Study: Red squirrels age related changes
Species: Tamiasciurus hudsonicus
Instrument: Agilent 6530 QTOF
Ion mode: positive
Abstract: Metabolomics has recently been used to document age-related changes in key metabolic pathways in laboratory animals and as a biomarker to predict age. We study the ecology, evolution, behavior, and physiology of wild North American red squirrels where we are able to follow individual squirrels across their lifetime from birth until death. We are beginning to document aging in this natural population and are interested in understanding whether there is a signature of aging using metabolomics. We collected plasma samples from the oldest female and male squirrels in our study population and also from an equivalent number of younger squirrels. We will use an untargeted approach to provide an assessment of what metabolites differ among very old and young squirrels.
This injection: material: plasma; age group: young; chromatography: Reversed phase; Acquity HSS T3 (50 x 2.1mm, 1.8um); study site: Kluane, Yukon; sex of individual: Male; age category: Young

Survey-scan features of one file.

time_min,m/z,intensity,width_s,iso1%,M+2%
24.99,842.563,3.2e3,4,77,-
25.00,168.982,1.4e4,8,-,-
25.00,141.959,6.4e3,8,-,-
25.00,140.995,5.5e3,8,-,-
25.00,619.293,4.1e3,7,42,-
25.00,445.765,3.5e3,4,68,-
25.00,182.972,2.8e3,8,-,-
25.01,184.985,1.7e4,8,8,-
25.01,145.954,8.1e3,8,-,-
25.01,814.550,6.5e3,2,61,-
25.01,732.587,3.4e3,4,-,-
25.01,833.073,3.1e3,4,-,-
25.01,774.579,6.7e3,5,-,-
25.01,860.611,5.8e3,9,49,-
25.01,767.597,4.9e3,4,-,-
25.01,809.065,4.3e3,5,-,-
25.01,810.074,3.6e3,4,-,-
25.01,764.565,2.8e3,4,55,-
25.02,412.776,1.6e4,3,51,-
25.02,820.583,9.2e3,8,73,-
25.02,822.596,9.1e3,5,54,-
25.02,504.345,6.3e3,3,25,-
25.02,818.064,4.9e3,10,56,-
25.02,805.578,4.5e3,6,-,-
25.02,404.782,3.7e3,3,47,-
25.02,413.774,3.4e3,4,-,-
25.03,806.065,4.2e3,5,-,-
25.03,821.076,2.9e3,3,-,-
25.04,424.777,1.4e4,3,57,-
25.04,818.072,7.4e3,3,37,-
25.04,744.559,6.5e3,4,-,-
25.04,829.571,5.2e3,8,117,-
25.04,826.560,3.4e3,8,112,-
25.04,361.167,2.9e3,5,-,-
25.04,728.557,2.9e3,5,-,-
25.05,839.057,2.8e3,7,-,-
25.11,768.555,9.8e3,4,46,-
25.21,815.059,5.6e3,9,56,-
25.21,805.572,1.5e4,7,95,-
25.21,798.598,1.4e4,9,57,-
25.21,766.538,7.0e3,4,-,-
25.21,420.764,4.1e3,9,55,-
25.21,827.066,2.9e3,10,-,-
25.22,748.534,3.5e3,4,55,-
25.22,422.764,2.7e3,10,50,-
25.23,782.598,1.4e4,6,53,-
25.23,506.361,1.2e4,7,29,7
25.23,820.596,6.7e3,5,-,-
25.23,862.627,4.4e3,6,51,-
25.23,818.074,3.7e3,6,-,-
25.23,826.585,3.0e3,5,-,-
25.24,421.765,5.5e3,9,51,-
25.24,424.778,4.9e3,10,60,-
25.24,437.785,4.4e3,5,51,-
25.24,804.580,4.3e3,8,-,-
25.24,830.583,4.2e3,8,76,-
25.24,831.075,3.9e3,4,-,-
25.24,507.362,3.8e3,5,22,-
25.25,720.590,1.2e4,5,47,17
25.25,807.573,3.4e3,5,-,-
25.25,790.594,3.3e3,5,-,-
25.26,766.554,4.4e3,5,59,-
25.26,740.561,3.4e3,6,-,-
25.26,742.573,3.1e3,6,51,-
25.26,761.594,3.1e3,11,-,-
25.27,337.168,6.4e3,10,-,-
25.27,434.274,4.4e3,11,-,-
25.27,849.617,3.0e3,5,-,-
25.27,834.082,2.9e3,8,-,-
25.28,802.596,4.1e3,4,-,-
25.28,800.068,3.3e3,8,-,-
25.28,803.079,2.9e3,6,93,-
25.29,815.626,1.6e4,5,-,-
25.29,819.079,6.5e3,8,-,-
25.29,816.613,5.0e3,3,-,-
25.29,827.574,4.6e3,8,83,-
25.29,339.174,3.5e3,7,-,-
25.30,406.778,8.2e3,5,57,-
25.30,822.085,5.9e3,6,46,-
25.30,532.379,3.6e3,6,40,-
25.30,832.085,3.0e3,8,67,-
25.30,816.080,2.8e3,4,-,-
25.31,780.580,7.1e3,5,50,-
25.31,426.789,4.8e3,6,38,-
25.31,807.579,3.6e3,13,-,-
25.31,716.558,4.4e3,5,46,-
25.32,429.373,3.5e3,7,40,-
25.32,821.074,2.9e3,13,-,-
25.32,820.075,2.8e3,10,-,-
25.33,820.613,1.6e4,7,66,-
25.33,413.773,6.1e3,5,53,-
25.33,842.597,5.8e3,6,64,-
25.33,798.071,2.9e3,4,-,-
25.34,404.780,9.8e3,5,51,-
25.34,605.309,3.2e3,6,46,-
25.34,414.768,3.0e3,8,46,-
25.34,801.072,3.0e3,5,-,-
25.35,840.587,9.2e3,8,57,-
25.36,762.601,8.8e3,6,48,-
25.36,804.564,2.7e3,4,-,-
25.36,383.756,1.1e4,4,49,-
25.37,431.785,5.8e3,5,53,-
25.37,789.593,4.4e3,5,-,-
25.37,783.584,3.6e3,5,-,-
25.37,827.607,3.5e3,8,-,-
25.37,432.284,3.2e3,5,45,-
25.38,798.559,1.6e4,3,55,-
25.38,848.611,1.4e4,5,47,22
25.38,870.591,4.4e3,4,62,-
25.38,407.758,3.9e3,4,64,-
25.41,399.295,6.5e3,6,56,-
25.42,781.617,1.8e4,6,61,21
25.42,805.092,3.8e3,4,86,-
25.42,433.773,3.3e3,11,-,-
25.42,435.771,2.9e3,11,-,-
25.43,828.594,3.1e3,5,-,-
25.44,833.085,3.2e3,10,51,-
25.44,803.620,3.0e3,6,-,-
25.45,437.785,8.2e3,6,53,-
25.45,434.772,5.2e3,10,52,-
25.45,844.087,4.6e3,6,39,26
25.45,847.093,3.2e3,5,59,-
25.45,447.283,3.0e3,10,72,-
25.46,426.786,5.5e3,11,40,-
25.46,826.086,4.4e3,5,57,-
25.46,816.593,1.5e4,6,50,-
25.46,823.072,2.8e3,9,-,-
25.47,844.595,3.5e3,11,52,-
25.48,426.287,1.6e4,10,9,-
25.48,831.586,8.0e3,10,105,-
25.49,363.182,4.5e3,10,27,43
25.50,841.079,3.9e3,12,-,-
25.51,395.757,5.7e3,6,55,-
25.51,639.496,4.6e3,6,44,-
25.51,802.062,3.8e3,5,43,-
25.52,431.786,5.7e3,6,64,-
25.53,685.436,7.4e3,5,48,16
25.53,663.455,5.8e3,5,47,18
25.53,806.582,4.0e3,14,57,-
25.54,842.602,1.1e4,7,64,-
25.54,429.787,2.7e3,4,-,-
25.55,400.778,6.6e3,6,52,-
25.56,790.597,2.7e3,4,-,-
25.56,792.585,7.7e3,5,55,-
25.58,408.765,6.4e3,6,51,-
25.60,383.756,6.3e3,5,48,-
25.60,520.376,3.9e3,7,36,-
25.60,783.571,3.3e3,11,-,-
25.60,809.070,3.0e3,8,-,-
25.61,419.785,1.6e4,6,52,-
25.61,633.310,5.0e3,6,48,24
25.61,174.958,4.4e3,10,-,-
25.61,781.591,4.0e3,7,-,-
25.61,820.081,3.1e3,11,-,-
25.61,828.587,2.9e3,6,93,-
25.61,337.168,2.8e3,6,-,-
25.61,428.773,2.7e3,6,-,-
25.61,844.613,4.4e3,4,59,-
25.61,884.593,3.4e3,8,-,-
25.62,862.628,6.7e3,9,57,31
25.62,138.972,3.4e3,13,-,-
25.62,671.574,3.3e3,6,44,-
25.64,182.971,4.9e3,29,-,-
25.64,861.613,3.9e3,11,-,-
25.64,880.564,3.5e3,7,69,44
25.64,827.087,2.9e3,4,66,-
25.65,827.607,3.2e3,6,-,-
25.66,605.315,6.6e3,5,45,17
25.66,427.275,5.8e3,5,86,-
25.66,426.775,9.9e3,5,46,-
25.66,816.088,4.0e3,5,-,-
25.67,795.071,3.2e3,4,-,-
25.67,815.091,3.0e3,5,-,-
25.68,812.091,5.6e3,6,-,-
25.69,396.765,1.1e4,5,57,-
25.69,812.083,5.3e3,4,-,-
25.70,785.650,1.2e4,6,-,-
25.70,791.064,6.4e3,5,30,-
25.72,339.183,5.9e3,9,26,42
25.72,421.772,3.1e3,10,62,-
25.73,808.087,1.1e4,7,44,22
25.73,792.615,4.3e3,5,-,-
25.74,506.361,1.2e4,9,34,-
25.74,816.578,4.3e3,7,99,-
25.74,803.099,2.8e3,9,-,-
25.75,414.782,8.6e3,9,41,-
25.75,799.595,7.7e3,5,91,-
25.76,415.775,3.2e3,8,58,-
25.76,405.787,9.6e3,9,55,-
25.76,872.573,3.4e3,12,-,-
25.77,839.634,1.7e4,10,34,-
25.77,768.553,6.7e3,7,49,-
25.78,779.066,5.7e3,5,31,-
25.79,435.286,3.3e3,14,52,-
25.80,384.764,1.1e4,5,55,-
25.80,770.574,3.0e3,6,63,-
25.80,393.752,2.9e3,5,33,-
25.81,787.604,6.7e3,17,-,-
25.82,813.651,9.7e3,5,-,-
25.83,822.630,1.3e4,8,55,-
25.83,425.311,5.7e3,6,60,-
25.83,425.807,3.3e3,8,42,-
25.83,785.621,2.8e3,4,-,-
25.84,844.617,7.5e3,6,55,36
25.84,835.634,5.1e3,4,-,-
25.84,761.640,4.4e3,8,-,-
25.85,786.605,1.2e4,39,-,-
25.85,776.599,7.3e3,5,-,-
25.85,862.615,6.0e3,4,-,-
25.85,784.596,4.2e3,15,-,-
25.86,689.518,6.1e3,4,55,-
25.86,824.618,5.2e3,6,-,-
25.86,783.609,3.5e3,8,-,-
25.86,802.594,7.8e3,6,58,44
25.86,868.559,4.9e3,10,63,57
25.86,804.578,3.3e3,7,-,-
25.87,780.586,1.5e4,7,48,-
25.87,126.987,4.0e3,8,-,-
25.87,863.627,3.5e3,5,80,-
25.88,884.611,4.2e3,6,62,-
25.89,820.619,1.4e4,8,56,-
25.90,842.602,7.0e3,7,58,-
25.90,782.590,6.6e3,8,-,-
25.90,665.512,3.9e3,8,47,-
25.91,799.629,5.4e3,9,-,-
25.91,760.608,4.9e3,10,-,-
25.92,778.575,1.1e4,6,52,-
25.92,126.985,3.9e3,20,-,-
25.93,795.626,1.5e4,5,-,-
25.94,850.626,6.2e3,7,46,-
25.94,832.598,5.0e3,22,-,-
25.94,872.610,4.7e3,5,57,36
25.95,813.618,3.3e3,11,-,-
25.95,835.605,2.9e3,18,-,-
25.96,826.629,1.2e4,17,-,-
25.96,610.541,3.4e3,5,45,-
25.96,817.642,6.6e3,19,-,-
25.96,575.505,3.6e3,5,46,-
25.98,848.614,1.2e4,13,52,-
25.98,608.999,3.0e3,14,-,-
25.99,619.294,8.8e3,22,47,15
25.99,776.578,7.0e3,5,-,-
25.99,827.633,6.6e3,18,47,-
25.99,896.567,4.0e3,10,-,-
26.00,506.360,4.1e3,10,34,-
26.02,849.108,3.3e3,8,42,-
26.03,438.793,6.7e3,7,55,-
26.05,918.565,4.5e3,8,65,-
26.10,665.512,9.5e3,8,54,-
26.11,822.633,1.5e4,9,52,-
26.11,802.627,1.5e4,5,-,-
26.11,955.556,3.8e3,15,69,-
26.11,534.392,3.6e3,7,39,-
26.11,852.636,3.2e3,8,-,-
26.11,916.558,3.1e3,18,-,-
26.11,834.101,3.0e3,13,58,-
26.11,828.615,2.8e3,6,-,-
26.11,844.618,1.0e4,7,55,25
26.11,894.573,9.4e3,15,56,53
26.11,647.325,9.2e3,10,46,15
26.11,837.107,8.9e3,6,-,-
26.11,904.595,4.4e3,14,-,-
26.11,772.600,4.3e3,4,-,-
26.11,898.584,3.3e3,17,55,-
26.11,990.544,2.8e3,15,-,-
26.14,838.099,3.2e3,6,-,-
26.15,418.794,3.5e3,6,-,-
26.16,780.588,1.7e4,7,52,-
26.16,806.627,3.7e3,5,58,-
26.16,605.315,3.7e3,15,-,-
26.16,865.648,2.9e3,10,-,-
26.17,886.625,4.5e3,8,58,-
26.18,799.651,1.5e4,15,38,-
26.19,864.643,4.8e3,12,-,-
26.20,778.573,1.2e4,6,49,-
26.20,594.583,8.5e3,5,45,-
26.20,576.573,5.8e3,5,37,-
26.20,397.773,4.1e3,7,53,-
26.21,828.642,4.3e3,6,63,-
26.21,659.522,7.6e3,7,40,-
26.21,619.530,6.0e3,6,48,-
26.21,699.474,3.2e3,5,61,48
26.21,714.453,3.0e3,6,-,-
26.22,601.520,1.7e4,5,44,15
26.22,748.621,1.7e4,6,52,15
26.22,664.587,1.1e4,7,48,-
26.22,329.243,6.1e3,6,37,-
26.22,650.572,4.3e3,6,46,-
26.22,657.486,3.3e3,5,51,-
26.23,772.619,8.8e3,8,46,-
26.23,794.599,5.1e3,11,62,-
26.23,329.741,3.0e3,5,-,-
26.24,770.603,1.2e4,7,45,-
26.24,182.971,6.5e3,130,-,-
26.24,768.586,3.1e3,7,-,-
26.25,691.529,4.9e3,6,54,33
26.26,863.631,4.0e3,12,-,-
26.27,840.647,8.5e3,12,58,-
26.27,752.559,4.2e3,6,53,-
26.28,824.620,1.5e4,8,51,-
26.28,730.576,9.5e3,7,50,17
26.28,147.954,3.0e3,99,-,-
26.28,833.646,2.8e3,6,-,-
26.29,803.632,1.0e4,8,-,-
26.29,787.619,4.2e3,21,-,-
26.29,804.623,3.5e3,8,-,-
26.29,420.793,3.4e3,8,50,-
26.30,758.578,3.0e3,36,-,-
26.31,832.646,4.5e3,5,-,-
26.31,744.591,2.8e3,7,55,26
26.32,635.502,3.4e3,6,-,-
26.34,879.737,2.8e3,32,69,-
26.35,790.628,3.9e3,9,-,-
26.35,205.988,3.3e3,158,25,-
26.36,908.773,5.0e3,40,-,-
26.36,903.747,2.9e3,23,-,-
26.36,906.759,4.1e3,27,-,-
26.36,185.109,2.8e3,11,-,-
26.36,927.743,2.7e3,54,-,-
26.37,930.767,3.0e3,23,-,-
26.38,853.721,5.5e3,43,58,-
26.39,305.019,2.7e3,47,-,-
26.42,169.984,6.7e3,153,-,-
26.42,629.514,4.7e3,8,47,-
26.45,689.569,4.0e3,17,-,-
26.45,158.997,2.7e3,11,-,-
26.47,825.658,4.7e3,14,-,-
26.48,605.316,5.6e3,8,41,17
26.48,406.795,4.9e3,7,51,-
26.49,413.311,8.6e3,8,58,-
26.50,846.634,7.4e3,6,53,24
26.50,862.629,5.8e3,13,-,-
26.51,754.571,9.3e3,7,50,-
26.51,824.648,7.4e3,8,-,-
26.51,776.622,4.8e3,4,-,-
26.51,882.591,3.1e3,7,70,41
26.51,867.610,2.8e3,8,-,-
26.51,591.495,1.3e4,7,42,10
26.51,782.601,8.5e3,7,53,36
26.51,804.588,4.5e3,8,61,-
26.51,385.772,4.2e3,7,20,-
26.51,864.629,3.2e3,10,-,-
26.56,629.512,3.8e3,6,-,-
26.57,780.577,3.7e3,11,57,-
26.58,642.568,4.3e3,7,52,-
26.59,841.654,3.3e3,18,-,-
26.61,812.614,1.5e4,7,-,-
26.61,414.793,3.0e3,8,57,-
26.61,790.632,1.7e4,8,48,17
26.61,816.663,2.8e3,10,-,-
26.63,426.821,6.2e3,7,35,-
26.63,908.603,3.2e3,8,82,48
26.64,435.309,3.2e3,6,-,-
26.64,715.586,3.0e3,19,-,-
26.64,852.652,2.8e3,6,-,-
26.64,838.647,2.7e3,8,-,-
26.65,668.534,6.5e3,7,-,-
26.65,618.579,5.8e3,6,42,-
26.66,426.319,1.0e4,7,-,-
26.66,605.475,5.9e3,7,38,-
26.69,667.531,1.4e4,12,-,-
26.69,903.732,3.2e3,9,-,-
26.72,829.656,2.9e3,7,-,-
26.72,866.663,2.8e3,9,-,-
26.73,185.988,3.1e3,61,-,-
26.75,828.655,5.1e3,6,-,-
26.76,640.619,9.7e3,5,51,-
26.79,577.519,8.6e3,6,45,-
26.79,612.556,6.6e3,6,42,-
26.82,862.629,2.9e3,8,55,-
26.82,900.718,3.2e3,50,-,-
26.83,840.648,7.9e3,8,54,19
26.83,158.999,3.1e3,65,-,-
26.84,824.651,6.3e3,8,51,24
26.86,630.580,7.0e3,8,44,15
26.86,908.780,2.9e3,4,66,-
26.87,782.603,8.1e3,7,56,28
26.87,718.647,2.7e3,53,-,-
26.88,804.590,2.9e3,8,63,-
26.88,185.989,2.8e3,15,-,-
26.89,814.686,5.1e3,8,-,-
26.90,838.632,7.2e3,12,-,-
26.90,835.665,3.1e3,5,66,28
26.91,667.528,5.2e3,11,-,-
26.91,427.801,3.5e3,14,-,-
26.92,816.649,1.7e4,14,52,21
26.92,667.539,6.8e3,3,47,-
26.92,688.615,3.7e3,4,-,-
26.92,129.978,3.0e3,82,-,-
26.95,800.655,7.0e3,11,70,26
26.95,899.711,4.9e3,63,-,-
26.96,690.615,4.2e3,83,-,-
26.96,822.637,2.8e3,10,64,-
26.96,185.113,2.7e3,6,-,-
26.97,369.352,1.8e4,116,-,-
26.97,758.600,6.4e3,9,-,-
26.99,182.973,6.3e3,7,-,-
26.99,370.356,5.7e3,36,-,-
27.00,631.497,3.0e3,9,-,-
27.03,167.068,3.1e3,54,-,-
